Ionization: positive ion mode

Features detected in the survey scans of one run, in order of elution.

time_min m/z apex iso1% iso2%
7.81 128.954 6.4e1 - -
7.81 159.965 1.4e1 - -
7.84 111.518 1.4e1 - -
7.85 113.964 6.6e1 - -
7.85 128.950 4.8e1 - -
7.85 301.256 3.5e1 - -
7.85 275.195 2.0e1 - -
7.86 169.974 1.8e1 - -
7.87 171.995 1.7e1 - -
7.88 182.982 1.8e1 - -
7.88 130.006 1.6e1 - -
7.89 100.506 1.6e1 - -
7.90 115.963 2.1e1 - -
7.90 184.979 1.3e1 - -
7.92 531.296 2.8e1 - -
7.92 568.322 2.0e1 - -
7.92 139.990 1.5e1 - -
7.93 143.965 1.2e1 - -
7.94 112.014 4.0e1 - -
7.94 607.299 1.8e1 - -
7.94 112.960 1.8e1 - -
7.94 293.206 1.7e1 - -
7.94 602.342 1.5e1 - -
7.94 169.978 1.4e1 - -
7.96 636.224 1.3e1 - -
7.97 531.283 2.3e1 - -
8.00 550.306 4.8e1 - -
8.00 130.010 1.5e1 - -
8.01 301.255 4.2e1 - -
8.01 110.017 2.5e1 - -
8.01 115.966 1.7e1 - -
8.02 568.308 2.3e1 - -
8.02 112.956 1.7e1 - -
8.02 680.256 1.4e1 - -
8.02 186.956 4.4e1 - -
8.02 257.226 3.0e1 - -
8.02 682.256 1.5e1 - -
8.06 607.290 2.3e1 - -
8.06 182.982 1.1e1 - -
8.08 301.251 3.6e1 - -
8.08 169.974 1.9e1 - -
8.09 171.993 1.6e1 - -
8.12 100.507 1.6e1 - -
8.13 154.994 1.9e1 - -
8.14 102.010 1.2e1 - -
8.18 557.169 2.4e1 - -
8.19 141.960 5.3e1 - -
8.19 169.978 1.6e1 - -
8.19 112.516 1.3e1 - -
8.19 186.960 4.8e1 - -
8.20 143.960 1.8e1 - -
8.21 557.159 3.1e1 - -
8.21 158.005 3.0e1 - -
8.23 128.952 6.1e1 - -
8.24 241.881 1.6e1 - -
8.26 159.965 1.6e1 - -
8.26 184.979 1.2e1 - -
8.28 169.975 1.9e1 - -
8.31 186.959 5.0e1 - -
8.31 159.970 1.2e1 - -
8.32 158.002 2.7e1 - -
8.33 228.195 4.3e1 - -
8.33 100.506 1.9e1 - -
8.34 143.957 1.4e1 - -
8.35 139.988 2.2e1 - -
8.35 169.979 2.0e1 - -
8.36 159.964 1.3e1 - -
8.39 158.005 2.4e1 - -
8.40 112.961 1.6e1 - -
8.41 228.194 3.1e1 - -
8.41 115.965 2.4e1 - -
8.41 155.003 1.5e1 - -
8.42 171.998 1.2e1 - -
8.43 102.010 1.7e1 - -
8.43 171.993 1.3e1 - -
8.47 110.018 2.7e1 - -
8.50 114.971 1.2e1 - -
8.51 145.938 1.5e1 - -
8.52 186.955 4.1e1 - -
8.54 115.966 2.1e1 - -
8.54 265.104 1.3e1 - -
8.55 241.883 1.9e1 - -
8.58 130.009 2.0e1 - -
8.59 186.958 5.4e1 - -
8.61 111.521 1.7e1 - -
8.62 128.952 5.4e1 - -
8.63 112.963 2.3e1 - -
8.63 139.987 2.1e1 - -
8.64 184.985 1.9e1 - -
8.65 111.984 2.7e1 - -
8.66 114.972 1.2e1 - -
8.68 258.888 1.5e1 - -
8.68 115.965 2.3e1 - -
8.69 100.508 1.9e1 - -
8.70 112.016 5.0e1 - -
8.70 145.943 1.2e1 - -
8.73 171.993 1.4e1 - -
8.76 141.960 5.9e1 - -
8.76 115.965 2.1e1 - -
8.76 139.992 2.0e1 - -
8.77 158.001 3.1e1 - -
8.78 111.518 1.8e1 - -
8.78 112.518 1.2e1 - -
8.80 130.009 1.9e1 - -
8.82 169.980 2.0e1 - -
8.85 100.509 1.7e1 - -
8.85 102.094 1.2e1 - -
8.86 158.005 3.3e1 - -
8.87 112.017 4.8e1 - -
8.89 159.966 1.2e1 - -
8.90 186.959 4.8e1 - -
8.90 158.003 2.7e1 - -
8.90 143.957 1.5e1 - -
8.91 275.202 2.4e1 - -
8.93 154.994 2.0e1 - -
8.94 139.987 1.9e1 - -
8.95 474.241 5.7e1 - -
8.95 467.228 2.3e1 - -
8.95 115.968 1.8e1 - -
8.96 474.250 6.0e1 - -
8.96 466.222 4.6e1 - -
8.96 281.105 3.0e1 - -
8.96 369.163 2.9e1 - -
8.96 171.989 1.7e1 - -
8.96 267.122 4.9e1 - -
8.96 114.970 1.2e1 - -
8.97 791.362 2.0e1 - -
8.97 288.287 1.7e1 - -
8.97 102.092 1.2e1 - -
8.98 106.074 1.2e1 - -
9.00 130.967 5.6e1 - -
9.00 419.224 3.7e1 - -
9.00 115.965 2.3e1 - -
9.00 130.012 1.8e1 - -
9.02 275.202 3.4e1 - -
9.02 790.364 2.4e1 - -
9.02 100.509 2.1e1 - -
9.02 111.517 1.7e1 - -
9.02 145.931 1.7e1 - -
9.03 141.963 5.1e1 - -
9.03 791.379 1.5e1 - -
9.04 143.963 1.8e1 - -
9.05 334.240 1.8e1 - -
9.05 795.332 1.3e1 - -
9.07 279.235 1.3e1 - -
9.07 425.141 4.1e1 - -
9.07 487.108 2.3e1 - -
9.07 405.212 2.0e1 - -
9.08 169.981 1.8e1 - -
9.08 241.890 1.2e1 - -
9.09 267.124 4.9e1 - -
9.09 111.520 1.8e1 - -
9.11 100.508 1.8e1 - -
9.11 489.117 1.8e1 - -
9.11 112.956 1.4e1 - -
9.13 466.214 4.9e1 - -
9.13 102.013 1.4e1 - -
9.15 791.380 1.4e1 - -
9.15 184.977 1.2e1 - -
9.17 143.960 1.7e1 - -
9.17 111.983 2.6e1 - -
9.17 100.511 1.6e1 - -
9.18 489.103 2.0e1 - -
9.19 128.952 6.0e1 - -
9.19 434.250 1.9e1 - -
9.20 129.053 1.2e1 - -
9.21 419.223 4.0e1 - -
9.21 486.093 3.1e1 - -
9.22 281.100 3.0e1 - -
9.23 186.960 4.9e1 - -
9.23 475.256 1.9e1 - -
9.24 466.222 5.5e1 - -
9.24 182.984 2.1e1 - -
9.25 405.213 3.1e1 - -
9.26 389.182 3.9e1 - -
9.26 154.996 1.4e1 - -
9.27 267.126 6.5e1 - -
9.28 111.522 1.4e1 - -
9.28 486.103 3.2e1 - -
9.28 102.094 1.1e1 - -
9.29 366.035 1.9e1 - -
9.29 159.966 1.2e1 - -
9.30 112.015 5.5e1 - -
9.30 790.373 3.7e1 - -
9.30 489.109 1.5e1 - -
9.31 487.102 2.4e1 - -
9.32 130.006 1.6e1 - -
9.32 169.973 1.2e1 - -
9.34 158.000 2.6e1 - -
9.34 101.073 1.1e1 - -
9.35 186.958 4.4e1 - -
9.36 110.020 3.0e1 - -
9.37 241.887 2.2e1 - -
9.38 143.967 1.5e1 - -
9.38 171.992 1.1e1 - -
9.39 139.988 2.6e1 - -
9.39 102.013 1.5e1 - -
9.40 128.954 4.7e1 - -
9.42 186.962 4.6e1 - -
9.46 186.957 3.8e1 - -
9.47 113.014 1.2e1 - -
9.49 130.008 1.7e1 - -
9.50 128.951 4.7e1 - -
9.50 111.986 2.4e1 - -
9.52 143.963 1.7e1 - -
9.53 130.966 5.1e1 - -
9.54 154.990 2.3e1 - -
9.54 169.979 1.4e1 - -
9.55 141.961 5.6e1 - -
9.55 158.003 3.6e1 - -
9.55 171.990 1.6e1 - -
9.56 113.013 1.3e1 - -
9.57 130.971 3.5e1 - -
9.58 111.973 1.5e1 - -
9.59 169.982 1.9e1 - -
9.61 115.966 2.0e1 - -
9.61 184.991 1.7e1 - -
9.61 111.522 1.6e1 - -
9.63 130.967 4.6e1 - -
9.64 111.518 1.7e1 - -
9.65 111.986 1.9e1 - -
9.65 241.886 1.7e1 - -
9.66 154.987 1.6e1 - -
9.66 130.010 1.6e1 - -
9.66 113.016 1.5e1 - -
9.70 130.006 1.6e1 - -
9.71 111.521 1.3e1 - -
9.76 183.082 3.0e1 - -
9.77 115.967 1.7e1 - -
9.77 1179.362 1.3e1 - -
9.79 112.959 1.8e1 - -
9.79 184.987 1.4e1 - -
9.82 113.015 1.2e1 - -
9.83 241.881 2.0e1 - -
9.84 154.999 1.8e1 - -
9.86 158.002 3.0e1 - -
9.87 415.215 3.8e1 - -
9.87 100.508 2.5e1 - -
9.88 110.018 3.4e1 - -
9.89 113.963 4.4e1 - -
9.89 130.008 1.6e1 - -
9.89 115.964 1.9e1 - -
9.89 153.984 1.2e1 - -
9.90 446.258 2.4e1 - -
9.91 158.006 2.4e1 - -
9.91 139.987 2.4e1 - -
9.91 114.970 1.2e1 - -
9.92 141.959 4.6e1 - -
9.92 115.969 2.2e1 - -
9.94 140.998 1.4e1 - -
9.94 130.012 1.4e1 - -
9.97 145.950 1.1e1 - -
10.00 141.962 5.0e1 - -
10.00 141.004 1.3e1 - -
10.01 143.961 2.6e1 - -
10.01 112.517 1.4e1 - -
10.01 102.090 1.1e1 - -
10.02 415.205 3.5e1 - -
10.03 113.965 5.6e1 - -
10.04 112.017 6.4e1 - -
10.04 139.991 3.2e1 - -
10.04 100.510 2.7e1 - -
10.04 169.983 1.7e1 - -
10.04 102.013 1.5e1 - -
10.05 415.211 4.3e1 - -
10.05 111.981 1.9e1 - -
10.05 112.513 1.1e1 - -
10.06 335.259 5.1e1 - -
10.06 186.958 4.1e1 - -
10.06 183.081 2.5e1 - -
10.07 354.275 6.3e1 - -
10.07 660.364 3.5e1 - -
10.07 446.259 2.2e1 - -
10.08 677.373 3.4e1 - -
10.08 461.278 2.9e1 - -
10.08 704.325 2.1e1 - -
10.09 695.401 5.3e1 - -
10.09 368.146 3.6e1 - -
10.09 706.325 1.9e1 - -
10.10 130.968 4.6e1 - -
10.10 705.332 2.6e1 - -
10.10 516.315 1.4e1 - -
10.10 112.961 1.3e1 - -
10.10 285.121 1.2e1 - -
10.11 366.146 4.5e1 - -
10.11 141.958 4.2e1 - -
10.12 159.962 2.0e1 - -
10.12 416.197 1.3e1 - -
10.13 367.643 2.2e1 - -
10.13 115.963 1.9e1 - -
10.13 615.283 1.1e1 - -
10.15 145.956 1.2e1 - -
10.16 367.649 3.0e1 - -
10.16 732.288 2.4e1 - -
10.16 498.305 3.0e1 41 -
10.16 101.073 1.1e1 - -
10.17 677.387 2.3e1 - -
10.17 241.889 1.9e1 - -
10.18 733.276 1.5e1 - -
10.20 100.509 3.0e1 - -
10.21 158.003 2.8e1 - -
10.21 416.213 2.1e1 - -
10.21 112.521 1.4e1 - -
10.22 415.217 4.6e1 - -
10.22 111.519 2.3e1 - -
10.22 111.985 1.7e1 - -
10.22 368.654 1.3e1 - -
10.22 141.961 5.2e1 - -
10.22 115.966 2.3e1 - -
10.22 366.653 1.4e1 - -
10.22 154.993 1.4e1 - -
10.22 130.006 1.2e1 - -
10.23 571.249 2.1e1 - -
10.25 186.956 3.7e1 - -
10.25 702.344 1.4e1 - -
10.26 354.273 5.7e1 - -
10.26 111.522 2.0e1 - -
10.26 705.819 1.5e1 - -
10.26 262.222 1.3e1 - -
10.27 366.142 4.1e1 - -
10.27 732.285 2.3e1 - -
10.27 318.304 2.0e1 - -
10.28 368.148 4.3e1 - -
10.28 705.819 1.5e1 - -
10.30 128.952 3.6e1 - -
10.30 366.646 1.9e1 - -
10.33 415.211 6.0e1 - -
10.33 677.372 4.6e1 - -
10.33 446.248 3.3e1 - -
10.33 569.242 2.3e1 - -
10.33 705.326 6.1e1 - -
10.33 367.644 3.0e1 - -
10.33 779.277 1.5e1 - -
10.33 337.257 1.4e1 - -
10.34 704.326 4.9e1 - -
10.34 111.521 2.2e1 - -
10.36 707.313 1.9e1 - -
10.36 722.433 1.4e1 - -
10.36 269.177 1.3e1 - -
10.36 1371.765 1.2e1 - -
10.38 732.282 4.8e1 - -
10.38 570.241 1.4e1 - -
10.39 715.311 2.1e1 - -
10.40 336.257 3.1e1 - -
10.41 366.148 5.4e1 - -
10.41 705.833 3.9e1 118 -
10.42 355.276 2.1e1 - -
10.43 704.827 3.5e1 - -
10.43 143.963 1.9e1 - -
10.44 696.411 3.1e1 - -
10.44 673.292 1.1e1 - -
10.44 243.210 3.7e1 - -
10.44 571.235 3.1e1 - -
10.45 516.328 2.3e1 - -
10.45 158.005 1.8e1 - -
10.45 575.258 1.5e1 - -
10.46 452.243 1.6e1 - -
10.46 731.792 1.2e1 - -
10.48 368.146 5.5e1 - -
10.48 573.221 1.8e1 - -
10.48 112.958 1.4e1 - -
10.49 360.316 1.6e1 - -
10.49 498.312 5.6e1 - -
10.49 285.127 1.6e1 - -
10.50 366.646 2.5e1 - -
10.51 730.776 1.3e1 - -
10.51 1042.524 1.2e1 - -
10.51 169.986 1.1e1 - -
10.52 732.290 4.5e1 - -
10.52 115.964 2.4e1 - -
10.52 595.290 1.8e1 - -
10.52 111.517 1.7e1 - -
10.52 460.270 1.5e1 - -
10.52 286.620 1.2e1 - -
10.53 243.214 3.1e1 - -
10.53 139.987 3.1e1 - -
10.53 569.235 2.9e1 - -
10.53 595.278 1.9e1 - -
10.54 733.288 3.8e1 - -
10.54 262.225 2.7e1 - -
10.54 478.281 1.8e1 - -
10.54 1044.011 1.5e1 - -
10.54 112.517 1.4e1 - -
10.54 1152.657 1.3e1 - -
10.54 593.243 1.2e1 - -
10.54 358.153 1.2e1 - -
10.56 701.338 6.4e1 - -
10.56 515.321 5.7e1 - -
10.56 705.826 5.3e1 - -
10.56 368.643 2.1e1 - -
10.57 677.370 5.9e1 - -
10.57 704.317 5.2e1 - -
10.58 367.647 4.7e1 - -
10.58 704.828 4.6e1 - -
10.58 708.406 3.9e1 - -
10.58 286.120 1.8e1 - -
10.58 101.074 1.7e1 - -
10.58 158.001 1.7e1 - -
10.58 241.889 1.3e1 - -
10.59 696.403 3.7e1 - -
